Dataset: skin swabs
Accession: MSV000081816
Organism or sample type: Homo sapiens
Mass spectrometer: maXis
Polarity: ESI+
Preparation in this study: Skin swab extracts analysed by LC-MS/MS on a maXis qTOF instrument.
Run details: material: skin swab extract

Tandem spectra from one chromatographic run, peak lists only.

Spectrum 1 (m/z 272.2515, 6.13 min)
{"productMz": [256.215,255.230,254.259,253.220,235.209,229.140,215.144,208.216,198.124,179.149,171.122,161.138,158.954,153.127], "int": [560,1000,244,568,637,222,402,355,423,150,338,197,295,261]}

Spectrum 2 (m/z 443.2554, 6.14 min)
{"productMz": [365.315,364.315,363.311,257.248,195.123,177.114,133.085,89.060], "int": [26,239,1000,26,134,20,47,33]}

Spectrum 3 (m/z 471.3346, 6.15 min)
{"productMz": [469.378,455.347,453.329,437.341,435.321,432.173,428.174,427.310,409.313,408.146,390.133,378.317,327.228,322.266,277.201,269.145,249.189,247.168,244.178,241.194,239.183,219.179,215.179,213.166,201.164,195.146,193.158,189.166,187.150,179.056,159.116,145.103,131.085,101.062,97.100,89.061], "int": [316,405,548,291,772,386,320,294,946,712,516,377,421,513,351,396,304,316,358,690,297,579,563,456,873,367,541,396,1000,288,667,566,332,307,313,288]}

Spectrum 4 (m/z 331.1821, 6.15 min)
{"productMz": [329.245,329.189,317.162,316.177,315.193,313.901,301.134,285.193,277.146,268.267,249.163,244.179,243.142,242.133,230.125,229.123,225.133,219.212,218.123,215.111,205.123,204.111,203.107,201.132,199.110,197.142,189.086,187.074,183.080,181.161,173.066,171.016,159.119,136.922], "int": [165,188,150,97,114,114,108,224,122,148,182,228,390,137,192,420,156,120,154,93,213,447,1000,194,108,156,139,154,34,97,342,171,144,154]}

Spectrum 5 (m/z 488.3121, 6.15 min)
{"productMz": [409.377,408.368,408.332,407.335,407.300,391.267,383.269,383.159,363.307,298.262,298.205,296.240,279.231,268.261,239.150,225.152,219.178,219.138,214.165,213.222,205.159,199.098,192.133,190.161,188.146,187.148,177.113,177.091,176.160,167.142,162.133,133.087,113.139,107.070,101.057,89.061], "int": [183,1000,115,305,31,48,33,32,111,35,31,35,31,39,32,35,42,30,31,59,38,44,32,33,36,30,40,33,39,40,31,126,76,32,40,69]}

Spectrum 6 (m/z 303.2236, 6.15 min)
{"productMz": [301.218,301.182,275.235,267.194,261.189,259.175,258.234,257.232,256.206,255.210,243.224,225.161,219.139,214.133,213.164,201.164,200.153,199.113,197.116,194.123,193.153,193.121,179.109,177.160,173.136,167.108,160.087,151.133,147.117,145.101,138.139,135.115,133.102,123.117,121.105,109.101], "int": [280,144,129,127,181,169,231,475,223,231,162,160,157,130,134,291,150,136,134,141,158,1000,170,172,181,141,127,148,252,242,176,197,221,257,151,461]}

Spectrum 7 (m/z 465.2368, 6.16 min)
{"productMz": [408.332,407.332,387.305,386.296,385.363,385.293,189.167], "int": [28,78,45,175,20,1000,47]}

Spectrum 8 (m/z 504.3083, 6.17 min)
{"productMz": [502.333,501.347,488.329,485.369,467.333,426.375,425.366,424.364,408.380,408.336,407.336,404.342,381.197,363.315,338.320,301.270,275.191,265.159,257.249,257.231,254.241,239.146,221.139,219.182,213.224,188.126,177.110,133.085,115.071,113.133,89.058], "int": [22,50,20,24,27,27,226,717,36,156,1000,22,36,61,32,27,24,22,23,23,25,110,38,20,40,25,62,147,22,21,81]}

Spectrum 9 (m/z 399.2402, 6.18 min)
{"productMz": [319.287,300.166,299.161,271.157,257.255,200.080,199.072,143.013,133.086,119.085,101.096,83.087], "int": [25,152,1000,44,24,29,504,40,27,20,150,26]}

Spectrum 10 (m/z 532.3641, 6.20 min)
{"productMz": [529.289,516.352,515.359,514.292,513.311,511.315,485.312,481.278,473.337,472.341,471.312,453.404,452.394,411.305,408.369,407.335,401.232,397.336,384.317,351.233,325.212,323.221,303.137,277.212,265.161,239.888,237.064,234.199,233.232,211.143,171.115,163.073,133.073,129.090,122.106,101.062], "int": [54,75,320,55,59,41,59,44,78,59,143,177,1000,46,39,156,90,47,94,49,54,41,42,51,43,42,63,79,73,60,61,62,96,56,42,49]}

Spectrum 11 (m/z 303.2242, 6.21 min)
{"productMz": [301.214,287.213,286.228,285.221,274.199,267.212,267.176,259.232,258.228,257.270,257.228,255.204,227.201,219.138,205.123,203.105,201.167,200.870,194.121,193.121,180.113,179.106,177.133,165.126,164.163,159.117,151.118,149.136,148.125,147.119,147.042,131.086,123.116,119.083,109.101,105.071], "int": [167,161,123,279,123,172,164,120,193,112,810,120,120,135,200,117,479,144,172,1000,123,377,127,101,159,323,130,216,132,649,159,192,128,114,346,258]}

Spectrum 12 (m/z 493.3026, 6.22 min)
{"productMz": [491.365,487.314,478.384,477.269,472.349,456.254,450.084,447.324,439.369,432.180,427.164,424.180,422.175,419.378,409.342,408.354,407.369,391.247,367.310,365.144,351.237,317.210,287.280,249.169,237.152,229.221,227.201,201.106,196.913,172.174,147.105,133.087,131.104,124.080,103.075,87.078], "int": [286,325,282,233,315,277,257,320,311,233,485,262,335,238,320,335,684,296,233,437,311,345,427,437,238,359,631,330,422,340,616,1000,383,437,374,412]}

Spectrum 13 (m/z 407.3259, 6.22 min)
{"productMz": [405.345,405.256,391.300,390.332,389.286,363.279,351.163,311.242,293.226,283.249,263.232,253.163,251.187,243.213,239.144,230.203,219.017,215.177,203.173,201.168,196.122,191.121,149.098,133.089,117.090,103.078,99.122], "int": [808,1000,383,674,539,539,489,681,99,723,496,340,340,418,808,567,447,411,489,723,482,362,716,503,752,631,432]}

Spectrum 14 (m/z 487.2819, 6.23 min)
{"productMz": [471.338,409.341,408.342,407.335,301.279,257.246,239.150,221.145,177.112,133.086,127.151,124.993], "int": [23,27,215,1000,22,59,110,24,62,133,21,28]}

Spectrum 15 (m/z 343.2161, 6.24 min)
{"productMz": [341.202,326.375,326.293,326.215,325.354,325.213,306.234,303.225,255.218,225.213,201.164,197.037,191.143,189.142,161.115,147.125,121.101,105.069], "int": [30,47,53,326,78,1000,51,54,58,61,66,48,62,49,55,55,77,52]}

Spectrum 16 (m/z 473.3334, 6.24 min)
{"productMz": [471.323,468.301,457.232,456.349,455.352,437.344,431.160,429.159,411.359,410.150,408.141,392.183,386.125,372.185,348.266,324.277,269.159,251.159,235.212,235.171,228.202,227.200,221.143,218.104,213.926,211.928,207.174,177.113,159.114,148.103,133.084,131.979,116.078,115.961,113.963,109.100], "int": [249,77,80,106,207,115,94,88,86,78,193,131,81,87,87,96,94,88,89,110,137,1000,90,102,122,102,113,150,101,82,225,120,89,87,146,122]}

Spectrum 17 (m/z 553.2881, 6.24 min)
{"productMz": [551.630,550.627,475.353,474.349,473.344,430.320,429.319], "int": [21,34,51,226,1000,27,197]}

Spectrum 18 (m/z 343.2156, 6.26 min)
{"productMz": [341.404,341.323,341.228,341.158,339.930,327.071,326.216,325.363,325.214,325.173,303.234,301.222,299.083,271.257,257.191,207.118,191.142,189.168,169.163,127.112,85.100], "int": [67,61,122,54,39,87,224,78,1000,70,164,116,81,94,63,70,54,127,80,22,108]}

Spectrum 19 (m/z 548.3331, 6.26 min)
{"productMz": [548.340,546.365,545.342,470.393,469.395,469.265,468.388,468.205,453.377,452.372,451.365,445.283,435.219,430.125,407.339,343.227,329.209,304.115,301.275,292.172,284.180,283.172,257.242,253.137,229.121,228.122,199.158,196.132,189.110,177.112,159.118,155.099,147.099,124.991,103.087,89.060], "int": [58,30,38,88,249,41,1000,35,37,91,504,28,32,35,27,63,37,32,59,48,26,27,29,28,58,123,31,51,50,88,48,34,44,41,47,40]}

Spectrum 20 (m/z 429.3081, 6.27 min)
{"productMz": [427.357,408.148,406.234,399.742,391.160,381.245,297.262,296.166,289.167,287.168,228.198,227.198,222.186,205.143,202.994,183.178,179.111,177.160,177.115,175.096,163.148,157.105,147.105,133.086,89.060], "int": [64,131,74,55,49,57,74,80,57,129,67,1000,64,54,49,69,168,56,95,155,73,46,89,182,193]}

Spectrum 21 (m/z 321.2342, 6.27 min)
{"productMz": [319.232,304.234,304.203,303.234,302.219,276.243,275.240,274.254,273.206,258.231,257.230,247.172,234.153,225.055,221.160,205.127,201.165,197.135,194.127,193.126,187.146,179.141,179.111,177.165,175.143,173.137,162.141,159.114,151.110,149.136,147.117,142.134,131.084,124.120,110.105,95.082], "int": [221,203,72,1000,66,94,188,64,86,174,284,81,56,57,83,55,246,71,172,233,54,61,150,99,87,100,84,75,54,115,77,64,108,101,102,69]}

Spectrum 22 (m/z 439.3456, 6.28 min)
{"productMz": [397.322,396.300,384.294,383.293,379.305,358.279,357.288,343.260,284.239,269.221,259.170,237.179,227.198,219.137,213.157,203.184,201.162,191.184,189.174,179.110,177.164,175.114,161.132,159.115,153.088,149.136,139.116,135.118,133.099,125.127,125.094,123.113,121.098,121.069,109.101,95.086], "int": [159,235,444,197,168,252,235,193,157,233,150,181,613,161,282,349,240,256,214,150,275,308,149,256,150,269,169,328,169,155,363,164,313,164,1000,204]}

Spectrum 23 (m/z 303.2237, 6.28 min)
{"productMz": [285.224,284.206,284.146,275.238,267.216,258.794,258.228,257.228,249.171,247.166,226.121,221.155,203.246,203.096,201.163,197.133,193.118,175.150,173.092,168.089,165.126,161.093,152.120,151.134,149.135,147.114,139.113,135.121,125.098,110.103,109.102,107.084,93.073,91.053], "int": [133,324,486,276,319,214,1000,900,314,338,248,252,157,209,714,424,533,500,295,495,305,300,429,243,467,300,448,281,71,262,667,309,519,305]}

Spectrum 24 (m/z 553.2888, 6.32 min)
{"productMz": [551.604,551.308,550.660,550.598,550.393,474.329,473.328,352.126,271.213,228.197,227.194,221.126,179.107,177.108,165.081,155.099,146.084,133.091,127.148,89.062], "int": [40,245,36,99,21,198,1000,21,22,176,939,26,26,69,22,25,29,41,30,64]}

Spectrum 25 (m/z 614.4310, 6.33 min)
{"productMz": [612.421,598.423,597.424,533.332,228.203,227.200,133.085], "int": [21,63,194,21,169,1000,28]}

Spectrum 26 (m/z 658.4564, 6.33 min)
{"productMz": [656.495,656.370,655.362,642.455,641.449,621.302,603.359,598.725,577.357,563.414,562.767,562.407,561.401,533.335,502.304,376.303,372.173,341.263,313.210,283.173,282.105,254.248,251.080,247.207,242.044,241.235,228.204,227.200,222.154,199.128,177.107,171.178,159.103,133.085,118.094,89.056], "int": [48,52,30,53,101,23,30,24,24,30,22,110,632,41,22,22,23,27,22,28,32,28,55,31,25,24,167,1000,26,30,55,49,28,110,33,34]}

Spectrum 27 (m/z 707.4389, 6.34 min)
{"productMz": [705.478,705.423,705.106,704.488,703.543,703.420,587.404,579.347,562.397,551.844,517.365,515.268,441.266,354.225,343.196,339.241,315.133,306.221,291.238,273.221,266.164,255.164,247.204,233.081,232.010,220.151,207.137,191.103,190.142,187.114,177.112,135.108,133.087,124.981,107.071,88.050], "int": [1000,240,93,83,169,87,151,92,91,102,120,102,162,83,103,88,88,104,104,131,82,87,172,140,102,98,119,113,86,85,115,88,158,92,94,119]}

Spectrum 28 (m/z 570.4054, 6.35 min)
{"productMz": [567.336,555.399,554.397,553.394,291.234,233.066,228.203,227.201,177.115,133.086,89.084,89.058], "int": [29,27,40,261,22,23,187,1000,50,55,21,21]}

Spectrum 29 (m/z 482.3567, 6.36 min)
{"productMz": [475.299,474.799,474.297,472.322,471.819,466.343,465.343,421.309,419.221,411.734,411.234,407.209,291.231,254.140,247.199,228.203,227.200,221.138,188.105,177.114,175.100,165.090,147.104,133.087,127.147,85.101], "int": [30,34,70,28,24,66,203,26,30,46,88,30,62,23,43,137,1000,62,28,74,24,35,21,123,33,109]}

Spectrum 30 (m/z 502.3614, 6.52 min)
{"productMz": [500.333,487.353,486.349,485.346,360.212,359.205,335.258,315.181,292.236,291.230,271.152,265.163,248.207,247.204,209.117,177.113,165.090,134.086,133.109,133.085,121.063], "int": [26,67,253,1000,52,204,35,49,38,150,36,22,49,107,35,31,62,36,23,81,47]}

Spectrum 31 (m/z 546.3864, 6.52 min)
{"productMz": [544.386,537.310,531.373,530.434,530.378,529.371,485.344,441.337,423.298,418.209,403.238,400.181,336.260,335.265,292.237,291.228,273.215,255.165,248.208,247.203,229.125,228.122,226.105,221.136,207.128,189.049,177.114,173.098,166.097,165.092,163.111,147.081,135.076,133.088,121.065,89.060], "int": [58,35,90,51,345,1000,60,49,48,30,131,38,47,66,40,137,45,31,35,210,61,603,71,54,34,36,177,34,64,138,59,54,37,207,192,106]}

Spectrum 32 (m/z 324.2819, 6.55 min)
{"productMz": [324.286,306.282,304.311,294.213,291.199,263.261,263.235,259.250,226.188,218.813,197.086,191.084,189.076,183.098,177.174,173.131,148.091,141.129,138.137,137.096,130.086,123.117,109.104,107.084,98.984], "int": [1000,70,74,55,79,24,55,84,78,78,110,53,65,131,63,108,91,73,98,104,71,134,86,122,74]}

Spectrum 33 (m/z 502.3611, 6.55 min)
{"productMz": [500.359,500.315,500.247,499.377,487.353,486.351,485.345,463.304,460.182,435.246,415.262,397.180,379.285,360.216,359.206,347.686,346.210,309.201,291.231,254.242,248.222,247.203,230.044,227.130,215.178,210.117,177.110,174.076,171.112,166.095,155.082,140.073,133.084,121.067,117.091,89.059], "int": [59,54,47,91,148,341,1000,59,46,47,64,47,75,108,400,47,74,60,139,50,61,75,58,48,62,51,174,75,72,55,48,53,243,144,109,200]}

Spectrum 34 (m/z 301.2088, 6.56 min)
{"productMz": [299.252,299.196,286.785,285.242,285.186,283.209,281.238,265.191,257.225,256.210,255.213,253.202,239.196,223.147,216.205,215.185,211.200,199.151,193.119,185.136,185.100,177.127,173.130,159.118,133.100,117.071,95.084], "int": [128,121,25,357,240,262,45,104,251,240,511,196,177,245,145,202,272,198,168,147,147,164,553,1000,766,215,164]}

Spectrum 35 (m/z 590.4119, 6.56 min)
{"productMz": [588.381,587.397,575.398,574.590,574.411,573.486,573.402,548.251,484.186,447.251,427.227,423.299,419.782,379.277,367.340,336.260,329.193,318.666,315.178,292.235,291.232,279.169,273.221,248.208,247.211,209.115,178.111,177.111,175.108,165.090,160.129,149.095,133.085,121.064,113.062,103.074], "int": [88,91,134,77,338,98,1000,77,62,233,90,71,79,75,80,64,70,131,92,144,597,67,137,95,211,73,76,96,67,244,66,98,417,202,83,79]}

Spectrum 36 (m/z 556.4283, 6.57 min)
{"productMz": [554.366,553.550,553.366,552.647,552.567,543.581,539.416,523.368,521.355,519.387,518.118,514.310,401.215,375.240,373.234,372.231,371.228,327.374,312.135,261.110,245.111,239.147,228.128,221.138,217.106,195.118,178.114,177.115,175.100,169.197,165.092,133.088,117.094,95.088,89.059,83.086], "int": [156,41,233,44,49,43,177,54,41,51,41,48,57,65,69,241,1000,46,47,42,42,62,40,56,44,57,51,120,43,45,50,303,79,59,54,44]}

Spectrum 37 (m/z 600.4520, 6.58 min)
{"productMz": [600.460,598.430,598.384,598.346,597.401,597.344,586.410,584.298,555.397,524.417,502.126,497.006,471.263,449.230,441.328,415.254,403.206,395.277,372.227,356.246,347.152,343.223,335.225,329.241,329.208,264.149,260.059,259.261,255.231,250.056,240.231,232.183,181.016,177.112,144.074,133.085], "int": [1000,192,175,102,439,94,94,73,107,89,169,115,144,122,89,673,142,169,99,75,82,102,109,109,134,197,160,130,125,155,89,85,94,332,162,249]}

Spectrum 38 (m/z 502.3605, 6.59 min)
{"productMz": [489.423,487.353,486.346,485.345,485.277,479.245,467.326,459.292,447.253,389.236,389.212,385.326,383.192,377.170,360.203,359.293,359.206,353.290,315.280,315.217,302.233,292.238,271.151,261.137,247.206,229.207,215.202,209.118,177.111,165.087,141.953,135.079,133.085,131.070,122.070,121.065], "int": [98,175,434,879,95,128,129,98,99,125,126,108,111,136,158,112,1000,100,103,102,121,210,147,107,168,120,96,240,203,106,110,132,343,98,96,377]}

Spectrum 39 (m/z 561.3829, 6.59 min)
{"productMz": [559.437,559.352,559.279,558.446,558.359,525.277,524.668,514.314,505.313,501.271,493.374,489.316,479.381,473.214,436.223,435.237,417.219,399.304,377.163,363.219,325.286,297.264,289.205,219.159,211.094,201.127,180.124,178.112,147.103,103.077,89.059], "int": [324,757,351,331,1000,311,270,243,439,540,378,365,331,297,540,574,324,432,743,311,453,378,311,426,405,568,453,662,581,952,683]}

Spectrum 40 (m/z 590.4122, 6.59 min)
{"productMz": [588.423,588.306,574.381,573.402,573.184,495.236,447.267,425.277,423.749,420.228,383.189,380.695,343.217,341.214,336.260,335.248,323.169,319.242,301.169,292.233,291.230,281.244,279.169,260.231,254.242,253.143,250.109,247.204,233.069,192.115,184.119,177.115,150.097,133.085,131.099,101.068], "int": [162,150,155,1000,241,162,368,173,241,176,335,230,148,173,220,204,162,148,176,337,452,171,241,169,185,220,152,684,180,148,293,691,199,187,227,155]}
